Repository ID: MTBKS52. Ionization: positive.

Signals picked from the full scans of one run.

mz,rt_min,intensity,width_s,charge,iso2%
246.881,15.03,1.5e1,7,-,-
282.289,15.03,1.0e1,5,-,-
452.396,15.03,9.1e0,5,-,-
161.970,15.03,7.7e0,5,-,-
453.781,15.04,2.9e1,4,-,-
101.967,15.04,1.6e1,4,-,-
586.536,15.04,1.5e1,2,-,-
637.636,15.04,8.1e0,4,-,-
138.981,15.04,2.9e1,6,-,-
285.903,15.04,1.7e1,4,-,-
125.974,15.04,1.1e1,8,-,-
157.079,15.04,6.1e0,8,-,-
101.508,15.05,4.0e1,10,-,-
618.598,15.05,1.8e1,3,-,-
610.611,15.05,1.4e1,3,-,-
103.960,15.05,1.4e1,4,-,-
215.897,15.05,1.2e1,9,-,-
287.912,15.05,1.1e1,3,-,-
588.545,15.06,1.7e1,5,-,-
124.965,15.06,1.4e1,4,-,-
111.406,15.06,8.1e0,5,-,-
338.345,15.07,2.8e1,9,-,-
494.811,15.07,1.8e1,2,-,-
183.965,15.07,1.7e1,9,-,-
478.441,15.07,9.8e0,5,-,-
315.913,15.07,5.1e0,4,-,-
522.512,15.08,2.9e1,4,-,-
146.978,15.08,1.7e1,5,-,-
623.637,15.08,1.4e1,4,-,-
112.719,15.08,1.1e1,5,-,-
543.203,15.08,1.0e1,5,-,-
141.953,15.09,2.4e1,4,-,-
562.534,15.09,2.0e1,5,-,-
207.016,15.09,1.0e1,5,-,-
113.518,15.09,2.0e1,13,-,-
507.270,15.10,3.5e1,12,-,-
604.587,15.10,2.3e1,10,-,-
498.498,15.10,1.7e1,4,-,-
111.781,15.10,1.5e1,4,-,-
602.559,15.11,1.8e1,4,-,-
102.126,15.11,1.5e1,8,-,-
182.192,15.11,1.4e1,6,-,-
170.101,15.11,7.1e0,5,-,-
677.681,15.11,6.1e0,4,-,-
137.962,15.12,1.5e1,4,-,-
638.663,15.12,1.0e1,4,-,-
583.595,15.12,1.0e1,5,-,-
496.494,15.13,2.2e1,6,-,-
465.258,15.14,1.4e1,5,-,-
536.529,15.15,2.4e1,6,-,-
524.517,15.15,2.4e1,4,-,-
137.967,15.15,1.9e1,3,-,-
662.656,15.15,1.7e1,5,-,-
112.082,15.15,1.2e1,4,-,-
526.538,15.15,2.3e1,5,-,-
532.491,15.15,2.0e1,4,-,-
167.988,15.15,1.7e1,17,-,-
574.539,15.15,1.6e1,5,-,-
484.484,15.15,1.5e1,4,-,-
610.623,15.15,1.4e1,4,-,-
111.713,15.15,1.3e1,5,-,-
111.280,15.15,9.1e0,8,-,-
314.909,15.15,7.1e0,5,-,-
112.273,15.15,7.1e0,4,-,-
546.498,15.16,2.2e1,8,-,-
672.639,15.16,1.9e1,8,-,-
102.506,15.16,1.6e1,9,-,-
145.957,15.17,4.4e1,8,-,-
101.010,15.17,4.2e1,39,-,-
541.204,15.17,2.7e1,10,-,-
117.963,15.17,2.6e1,19,-,-
632.619,15.17,2.2e1,3,-,-
158.959,15.17,1.8e1,5,-,-
109.519,15.17,1.2e1,5,-,-
110.019,15.18,2.9e1,42,-,-
286.911,15.18,2.5e1,3,-,-
103.954,15.18,1.5e1,9,-,-
616.592,15.18,1.4e1,4,-,-
178.991,15.18,1.4e1,6,-,-
256.916,15.19,3.4e1,16,-,-
538.542,15.19,2.6e1,3,-,-
608.612,15.19,2.2e1,4,-,-
100.959,15.19,2.1e1,16,-,-
452.412,15.19,1.1e1,4,-,-
381.207,15.19,1.1e1,7,-,-
101.509,15.20,4.3e1,29,-,-
183.961,15.20,1.4e1,8,-,-
589.554,15.20,1.3e1,8,-,-
653.660,15.20,1.2e1,6,-,-
670.613,15.20,7.1e0,4,-,-
167.985,15.20,1.2e1,5,-,-
246.882,15.20,1.1e1,4,-,-
391.319,15.20,6.1e0,5,-,-
142.997,15.21,3.4e1,6,-,-
606.606,15.21,2.4e1,4,-,-
605.581,15.21,1.4e1,4,-,-
101.969,15.21,1.4e1,8,-,-
509.481,15.21,1.2e1,6,-,-
536.518,15.22,2.6e1,7,-,-
520.494,15.22,2.2e1,10,-,-
